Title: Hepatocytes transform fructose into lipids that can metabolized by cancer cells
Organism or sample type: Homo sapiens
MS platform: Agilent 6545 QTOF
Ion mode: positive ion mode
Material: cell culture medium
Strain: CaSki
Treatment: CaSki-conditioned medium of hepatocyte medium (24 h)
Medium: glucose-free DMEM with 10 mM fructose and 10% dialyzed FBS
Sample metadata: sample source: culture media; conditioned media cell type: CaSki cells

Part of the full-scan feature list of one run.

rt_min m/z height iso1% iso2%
0.68 748.8 1.3e3 - -
1.20 748.8 1.5e3 - -
1.26 293.1 1.1e3 - -
1.26 384.8 3.2e3 - -
1.26 385.3 1.3e3 - -
1.27 485.4 3.0e3 28 -
1.28 322.1 8.6e2 - -
1.29 1149.3 3.6e3 43 15
1.29 1171.3 1.8e3 51 -
1.30 990.4 5.0e3 42 13
1.30 973.3 4.4e3 41 16
1.31 194.1 2.1e3 - -
1.31 995.3 1.8e3 45 -
1.31 258.1 5.0e4 8 1
1.31 176.1 6.5e3 - -
1.31 159.1 5.7e3 8 -
1.31 184.1 2.6e3 - -
1.31 185.1 1.3e3 - -
1.31 265.0 8.6e2 - -
1.32 202.2 4.5e3 13 8
1.32 182.1 2.6e3 - -
1.32 169.1 1.4e3 - -
1.32 242.9 1.3e3 - -
1.32 166.1 1.2e3 - -
1.32 153.1 9.6e2 - -
1.32 370.2 9.3e2 - -
1.32 179.1 8.5e2 - -
1.33 175.1 3.7e3 - -
1.33 165.1 2.6e3 - -
1.33 154.1 2.2e3 - -
1.33 175.1 2.1e3 - -
1.33 315.1 1.4e3 - -
1.33 174.1 7.8e2 - -
1.34 192.1 4.2e3 15 -
1.34 191.1 2.1e3 - -
1.34 185.1 2.0e3 - -
1.34 174.1 1.8e3 - -
1.34 165.1 1.4e3 - -
1.34 344.2 1.3e3 - -
1.34 166.1 1.3e3 - -
